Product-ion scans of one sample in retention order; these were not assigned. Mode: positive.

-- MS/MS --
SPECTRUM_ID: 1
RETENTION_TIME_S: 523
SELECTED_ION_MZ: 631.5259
• 631.5245, 1000
• 311.2950, 87
• 321.2335, 57
• 322.2424, 34
• 209.1891, 24
• 627.3435, 20
• 127.0363, 16
• 342.1924, 16
• 590.0276, 16
• 513.4955, 15
• 300.2699, 15
• 433.4215, 15
• 603.4510, 15
• 112.1203, 14
• 121.0774, 14
• 448.3975, 14
• 629.5027, 14
• 137.0564, 13

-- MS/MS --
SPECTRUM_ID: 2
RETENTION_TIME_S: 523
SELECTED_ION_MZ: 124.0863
• 124.0869, 1000
• 83.0591, 105

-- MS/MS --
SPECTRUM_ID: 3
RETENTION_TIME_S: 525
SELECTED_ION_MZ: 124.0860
• 124.0860, 1000
• 124.0338, 155
• 123.0947, 78
• 123.9624, 43

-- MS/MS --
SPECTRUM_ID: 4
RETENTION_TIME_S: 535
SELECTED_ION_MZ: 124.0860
• 124.0865, 1000
• 83.0574, 68

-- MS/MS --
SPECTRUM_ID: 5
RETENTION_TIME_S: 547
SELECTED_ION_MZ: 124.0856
• 124.0859, 1000
• 82.0603, 31
• 108.0621, 26
• 84.0581, 24

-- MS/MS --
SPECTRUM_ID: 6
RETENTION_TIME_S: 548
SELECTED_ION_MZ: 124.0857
• 124.0855, 1000
• 83.0520, 45
• 84.0534, 20
• 85.0394, 16

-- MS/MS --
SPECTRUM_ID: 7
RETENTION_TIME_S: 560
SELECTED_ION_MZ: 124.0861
• 124.0864, 1000
• 83.0609, 49

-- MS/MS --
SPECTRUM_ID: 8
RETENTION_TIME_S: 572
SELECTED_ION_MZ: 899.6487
• 899.6472, 1000
• 272.1146, 31
• 616.6523, 30
• 896.0979, 30
• 149.1316, 29
• 277.0874, 29
• 209.0727, 28
• 110.1058, 26
• 728.5024, 25
• 692.4363, 24
• 147.1087, 24
• 167.0697, 24
• 211.0978, 24
• 195.0499, 23
• 524.3369, 23
• 561.8546, 23
• 618.4855, 23
• 183.1389, 22

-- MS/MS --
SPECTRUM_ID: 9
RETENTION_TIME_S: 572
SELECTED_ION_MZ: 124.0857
• 124.0854, 1000
• 123.0907, 218
• 124.1323, 31

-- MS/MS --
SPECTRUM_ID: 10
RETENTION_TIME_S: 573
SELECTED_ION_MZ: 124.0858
• 124.0856, 1000
• 83.0597, 63
• 107.0618, 29

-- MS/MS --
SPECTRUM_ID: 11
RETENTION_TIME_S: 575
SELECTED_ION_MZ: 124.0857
• 124.0856, 1000
• 83.0578, 68
• 82.0512, 41
• 107.0583, 39

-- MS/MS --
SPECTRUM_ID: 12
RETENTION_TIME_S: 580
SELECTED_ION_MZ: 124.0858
• 124.0855, 1000
• 83.0595, 146
• 84.0430, 76

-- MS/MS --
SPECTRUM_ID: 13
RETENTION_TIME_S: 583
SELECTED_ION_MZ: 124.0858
• 124.0861, 1000
• 83.0592, 99
• 82.0645, 32

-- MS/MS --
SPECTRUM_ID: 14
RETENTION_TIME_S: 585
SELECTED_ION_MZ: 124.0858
• 124.0866, 1000
• 84.0437, 73
• 83.0591, 54
• 107.0566, 18

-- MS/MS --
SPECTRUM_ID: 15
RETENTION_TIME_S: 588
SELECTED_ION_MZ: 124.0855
• 124.0847, 1000
• 84.0625, 49

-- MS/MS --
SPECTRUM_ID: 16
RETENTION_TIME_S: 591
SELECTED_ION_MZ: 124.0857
• 124.0852, 1000
• 83.0594, 166
• 82.0644, 30
• 82.9377, 28

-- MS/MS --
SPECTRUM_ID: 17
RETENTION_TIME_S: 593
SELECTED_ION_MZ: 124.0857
• 124.0858, 1000
• 83.0587, 44

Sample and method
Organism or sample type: Homo sapiens
Mass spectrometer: maXis
Material: feces
Extract: methanol-water (1:1)
Method: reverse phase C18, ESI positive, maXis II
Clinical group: liver cirrhosis
Data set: twin study
Tags: fecal, NAFLD, twins
